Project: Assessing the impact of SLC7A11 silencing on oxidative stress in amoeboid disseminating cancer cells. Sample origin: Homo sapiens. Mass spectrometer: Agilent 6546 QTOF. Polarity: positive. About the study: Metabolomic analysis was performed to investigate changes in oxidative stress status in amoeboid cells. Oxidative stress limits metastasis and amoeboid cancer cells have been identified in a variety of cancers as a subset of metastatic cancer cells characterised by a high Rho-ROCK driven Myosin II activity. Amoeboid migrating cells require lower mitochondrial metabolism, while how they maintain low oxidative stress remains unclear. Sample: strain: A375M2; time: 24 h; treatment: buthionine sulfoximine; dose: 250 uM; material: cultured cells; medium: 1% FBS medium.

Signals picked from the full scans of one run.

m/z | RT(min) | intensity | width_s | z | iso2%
257.098 | 9.86 | 1.3e4 | 5 | - | -
477.227 | 9.86 | 1.2e4 | 5 | - | -
291.093 | 9.86 | 1.1e4 | 5 | - | -
249.156 | 9.86 | 9.5e3 | 39 | - | -
738.029 | 9.86 | 8.8e3 | 12 | - | -
474.192 | 9.86 | 8.5e3 | 4 | - | -
261.088 | 9.86 | 8.0e3 | 6 | - | -
446.254 | 9.86 | 7.0e3 | 4 | - | -
410.077 | 9.86 | 6.4e3 | 11 | - | -
147.090 | 9.86 | 6.0e3 | 6 | - | -
699.402 | 9.88 | 3.9e4 | 7 | 1 | 12
715.366 | 9.88 | 7.3e3 | 12 | - | -
782.570 | 9.88 | 7.1e3 | 4 | 1 | -
319.170 | 9.90 | 1.0e4 | 4 | - | -
743.427 | 9.90 | 7.3e3 | 6 | 1 | -
497.233 | 9.91 | 3.8e4 | 5 | 1 | 10
459.277 | 9.91 | 3.1e4 | 5 | 1 | -
549.246 | 9.91 | 6.1e3 | 3 | - | -
246.933 | 9.93 | 2.6e4 | 111 | - | -
521.305 | 9.93 | 2.5e4 | 6 | 1 | -
360.236 | 9.93 | 9.5e3 | 7 | - | -
278.904 | 9.93 | 8.6e3 | 34 | - | -
230.888 | 9.93 | 6.4e3 | 28 | - | -
200.928 | 9.95 | 1.2e4 | 76 | - | -
246.168 | 9.95 | 1.1e4 | 5 | - | -
609.305 | 9.95 | 1.1e4 | 5 | - | -
213.072 | 9.96 | 6.0e3 | 6 | - | -
560.324 | 9.98 | 3.6e4 | 5 | 1 | 8
218.938 | 9.98 | 2.4e4 | 90 | - | -
239.965 | 9.98 | 1.0e4 | 30 | - | -
156.080 | 9.98 | 9.9e3 | 5 | - | -
513.805 | 9.98 | 7.7e3 | 7 | 2 | -
513.105 | 10.00 | 2.7e4 | 5 | 1 | -
581.253 | 10.00 | 1.4e4 | 5 | 1 | -
759.393 | 10.00 | 9.2e3 | 11 | 1 | -
356.142 | 10.00 | 7.8e3 | 5 | - | -
105.953 | 10.00 | 7.6e3 | 20 | - | -
245.057 | 10.00 | 7.6e3 | 5 | - | -
585.305 | 10.00 | 7.0e3 | 9 | 1 | -
247.073 | 10.00 | 6.1e3 | 4 | - | -
298.868 | 10.01 | 1.3e4 | 27 | - | -
109.942 | 10.01 | 7.4e3 | 28 | - | -
110.008 | 10.01 | 7.0e3 | 81 | - | -
215.124 | 10.03 | 3.1e4 | 9 | 1 | -
180.929 | 10.03 | 1.7e4 | 76 | - | -
228.922 | 10.03 | 7.2e3 | 101 | - | -
495.238 | 10.05 | 2.9e4 | 6 | 1 | -
158.080 | 10.05 | 2.7e4 | 4 | - | -
521.253 | 10.05 | 1.6e4 | 6 | - | -
195.111 | 10.05 | 1.5e4 | 8 | - | -
274.058 | 10.05 | 6.3e3 | 4 | - | -
996.593 | 10.06 | 1.3e4 | 6 | 1 | -
498.800 | 10.06 | 1.1e4 | 6 | 2 | -
106.085 | 10.06 | 9.2e3 | 4 | - | -
300.215 | 10.08 | 3.4e4 | 5 | 1 | -
503.303 | 10.08 | 2.2e4 | 5 | 1 | -
653.332 | 10.08 | 1.2e4 | 4 | 1 | -
593.272 | 10.08 | 7.5e3 | 5 | - | -
136.930 | 10.08 | 6.3e3 | 35 | - | -
218.909 | 10.08 | 6.2e3 | 30 | - | -
264.897 | 10.08 | 5.8e3 | 18 | - | -
334.220 | 10.10 | 2.6e4 | 5 | 1 | -
352.208 | 10.10 | 2.5e4 | 5 | 2 | -
725.391 | 10.10 | 1.8e4 | 5 | 1 | -
214.926 | 10.10 | 1.5e4 | 32 | - | -
171.098 | 10.10 | 1.2e4 | 9 | - | -
348.114 | 10.10 | 1.2e4 | 5 | - | -
803.419 | 10.10 | 1.1e4 | 9 | 1 | -
326.132 | 10.10 | 1.0e4 | 5 | - | -
303.139 | 10.10 | 9.7e3 | 5 | - | -
155.080 | 10.10 | 8.8e3 | 5 | - | -
558.183 | 10.11 | 3.5e4 | 6 | 1 | -
757.407 | 10.11 | 7.5e3 | 9 | 1 | 38
580.165 | 10.11 | 6.0e3 | 5 | - | -
316.147 | 10.13 | 1.3e4 | 4 | - | -
629.331 | 10.13 | 1.2e4 | 7 | 1 | -
251.099 | 10.13 | 1.0e4 | 5 | - | -
413.204 | 10.13 | 8.0e3 | 9 | - | -
928.955 | 10.13 | 6.5e3 | 4 | - | -
169.096 | 10.15 | 2.8e4 | 5 | - | -
625.279 | 10.15 | 1.8e4 | 5 | 1 | -
288.179 | 10.15 | 1.0e4 | 4 | - | -
587.324 | 10.15 | 7.1e3 | 4 | - | -
176.979 | 10.15 | 6.0e3 | 34 | - | -
103.955 | 10.16 | 1.7e4 | 20 | - | -
302.890 | 10.16 | 1.2e4 | 31 | - | -
385.242 | 10.16 | 8.8e3 | 8 | - | -
304.885 | 10.16 | 7.1e3 | 23 | - | -
134.098 | 10.16 | 6.4e3 | 15 | - | -
460.251 | 10.18 | 2.1e4 | 5 | 1 | -
732.495 | 10.18 | 2.1e4 | 5 | 1 | -
481.208 | 10.18 | 1.9e4 | 5 | 1 | -
117.930 | 10.18 | 1.0e4 | 27 | - | -
370.158 | 10.20 | 1.9e4 | 5 | - | -
697.358 | 10.20 | 1.5e4 | 5 | - | -
202.085 | 10.20 | 1.4e4 | 5 | - | -
195.111 | 10.20 | 1.3e4 | 7 | - | -
522.253 | 10.20 | 8.4e3 | 5 | - | -
160.075 | 10.20 | 6.5e3 | 4 | - | -
539.264 | 10.21 | 2.9e4 | 5 | 1 | -
